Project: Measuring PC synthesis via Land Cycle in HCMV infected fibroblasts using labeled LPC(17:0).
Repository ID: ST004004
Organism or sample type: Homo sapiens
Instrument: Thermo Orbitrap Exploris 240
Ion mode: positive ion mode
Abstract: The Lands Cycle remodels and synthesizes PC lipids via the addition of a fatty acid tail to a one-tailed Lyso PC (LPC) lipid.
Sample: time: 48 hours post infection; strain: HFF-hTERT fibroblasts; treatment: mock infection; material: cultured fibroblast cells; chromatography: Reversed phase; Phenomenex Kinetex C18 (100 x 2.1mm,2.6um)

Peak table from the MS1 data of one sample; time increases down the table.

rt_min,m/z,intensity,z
6.69,548.467,9.5e4,-
6.70,632.528,4.6e5,1
6.70,553.390,2.1e5,-
6.70,993.497,1.5e5,1
6.70,618.512,1.3e5,-
6.70,517.447,7.6e4,-
6.72,999.514,3.9e5,-
6.72,1797.105,2.1e5,-
6.72,698.255,1.5e5,-
6.72,953.552,1.5e5,-
6.72,274.274,1.1e5,-
6.72,989.485,1.1e5,-
6.72,949.557,1.0e5,-
6.72,712.527,8.6e4,-
6.72,425.174,7.9e4,-
6.72,676.491,7.2e4,-
6.73,988.683,6.0e5,1
6.73,715.574,5.7e5,1
6.73,766.537,4.9e5,-
6.73,721.460,3.5e5,1
6.73,925.520,2.7e5,-
6.73,661.527,2.4e5,-
6.73,784.584,2.0e5,-
6.73,734.569,1.8e5,-
6.73,832.240,1.6e5,-
6.73,947.501,1.6e5,-
6.73,502.353,1.6e5,-
6.73,437.273,1.5e5,-
6.73,419.243,1.2e5,-
6.73,638.499,8.4e4,-
6.74,1052.707,6.6e5,1
6.74,616.541,5.6e5,-
6.74,691.575,5.6e5,-
6.74,1074.690,5.0e5,-
6.74,762.505,3.8e5,1
6.74,612.519,2.6e5,-
6.74,799.545,2.3e5,-
6.74,828.540,2.2e5,-
6.74,776.520,2.1e5,-
6.74,513.415,2.0e5,-
6.74,341.305,1.6e5,-
6.76,682.561,5.2e5,-
6.76,829.043,4.7e5,-
6.76,341.268,3.0e5,-
6.76,537.403,1.7e5,-
6.76,777.563,1.4e5,-
6.77,862.534,2.7e5,-
6.77,790.534,2.3e5,-
6.77,926.520,1.5e5,-
6.77,419.262,1.5e5,-
6.78,1261.814,7.0e5,1
6.78,783.514,6.9e5,-
6.78,1076.840,5.7e5,2
6.78,892.589,5.7e5,1
6.78,551.371,5.2e5,1
6.78,897.545,4.4e5,1
6.78,875.563,3.5e5,-
6.78,757.043,3.3e5,-
6.78,692.578,2.9e5,-
6.78,771.548,2.5e5,-
6.78,479.320,1.4e5,-
6.80,653.550,5.4e5,-
6.80,935.560,5.2e5,-
6.80,1406.142,4.5e5,-
6.80,664.527,4.2e5,-
6.80,759.550,3.7e5,2
6.80,743.586,3.7e5,1
6.80,573.491,3.7e5,-
6.80,771.617,3.0e5,-
6.80,624.236,2.4e5,-
6.80,957.543,2.3e5,-
6.80,730.030,2.1e5,-
6.80,824.579,1.8e5,-
6.81,855.513,4.7e5,-
6.81,601.523,3.8e5,-
6.81,557.452,2.9e5,-
6.81,845.506,2.5e5,-
6.81,279.093,1.6e5,-
6.83,532.448,5.9e5,-
6.83,760.487,4.6e5,-
6.83,861.530,4.0e5,-
6.83,806.491,3.3e5,-
6.83,798.562,2.9e5,-
6.83,823.523,2.5e5,-
6.83,770.566,1.6e5,-
6.84,764.533,2.6e5,-
6.84,750.505,1.8e5,-
6.84,675.542,1.7e5,-
6.84,594.486,1.2e5,-
6.85,665.530,1.8e5,-
6.87,810.600,2.8e5,-
6.87,702.506,2.2e5,-
6.88,399.178,6.0e5,-
6.88,441.225,5.6e5,-
6.88,510.488,4.3e5,-
6.88,1271.796,2.8e5,-
6.88,651.567,2.7e5,-
6.88,1250.818,2.6e5,-
6.88,423.381,1.9e5,-
6.89,792.553,6.8e5,1
6.89,998.287,5.5e5,1
6.89,854.568,4.3e5,1
6.89,401.399,2.2e5,-
6.89,636.496,1.9e5,-
6.89,528.410,1.5e5,-
6.91,838.548,3.7e5,-
6.91,832.507,3.3e5,1
6.91,812.587,1.5e5,-
6.91,699.255,1.3e5,-
6.92,820.507,3.5e5,1
6.92,727.038,2.2e5,2
6.92,568.363,2.2e5,-
6.92,569.477,2.2e5,-
6.92,502.353,1.6e5,-
6.93,751.571,5.3e5,1
6.93,668.582,5.1e5,1
6.93,613.514,3.6e5,1
6.93,530.420,3.2e5,-
6.93,766.595,3.0e5,1
6.93,814.549,2.1e5,-
6.93,1160.931,1.8e5,-
6.93,770.558,1.7e5,-
6.93,827.598,1.5e5,-
6.93,864.493,1.3e5,-
6.93,616.462,1.1e5,-
6.95,643.570,4.6e5,-
6.95,449.396,4.2e5,-
6.95,693.613,3.6e5,-
6.95,368.389,3.4e5,-
6.95,930.605,3.3e5,-
6.95,880.506,3.1e5,-
6.95,427.415,2.9e5,-
6.95,714.506,2.6e5,1
6.95,786.478,1.7e5,-
6.95,808.485,1.7e5,-
6.95,464.264,8.4e4,-
6.96,803.538,5.5e5,-
6.96,796.506,5.4e5,1
6.96,385.346,3.3e5,-
6.96,813.496,2.9e5,-
6.96,734.470,2.4e5,-
6.96,668.618,2.2e5,-
6.96,444.441,1.7e5,-
6.96,1441.897,1.5e5,-
6.96,698.629,1.4e5,-
6.97,712.488,6.6e5,1
6.97,453.394,2.9e5,-
6.97,795.559,2.7e5,-
6.99,759.561,4.0e5,-
6.99,698.255,2.2e5,-
6.99,687.200,1.9e5,-
6.99,840.610,1.5e5,-
6.99,442.228,1.4e5,-
6.99,341.268,1.1e5,-
7.00,1194.816,5.3e5,1
7.00,637.624,3.7e5,-
7.00,1800.133,3.0e5,-
7.00,927.534,2.9e5,1
7.00,937.557,2.6e5,-
7.00,676.527,1.9e5,-
7.00,949.516,1.9e5,-
7.00,500.483,1.8e5,-
7.00,731.585,1.6e5,-
7.02,1488.891,5.3e5,1
7.02,558.485,4.7e5,-
7.02,798.525,2.5e5,-
7.02,483.271,2.0e5,-
7.02,663.504,1.3e5,-
7.03,1483.936,6.0e5,1
7.03,559.489,2.9e5,-
7.06,937.576,5.2e5,1
7.06,818.568,5.1e5,1
7.06,762.600,5.1e5,-
7.06,496.361,4.7e5,-
7.06,512.503,4.5e5,-
7.06,338.342,4.5e5,-
7.06,792.610,3.7e5,1
7.06,466.259,3.4e5,-
7.06,826.594,3.4e5,-
7.06,746.511,3.3e5,-
7.06,1309.835,3.1e5,-
7.06,662.500,3.1e5,-
7.06,719.628,2.8e5,-
7.06,492.426,2.7e5,-
7.06,826.558,2.7e5,-
7.06,776.521,2.2e5,-
7.06,517.446,1.8e5,-
7.06,489.415,1.7e5,-
7.07,575.503,5.0e5,-
7.07,623.503,4.4e5,-
7.07,686.200,3.9e5,-
7.07,688.527,2.4e5,-
7.07,402.208,1.8e5,-
7.07,612.181,1.7e5,-
7.08,824.579,5.6e5,-
7.08,739.507,5.2e5,-
7.08,485.273,4.0e5,-
7.08,1464.100,3.9e5,1
7.08,624.506,3.6e5,-
7.08,394.347,3.4e5,-
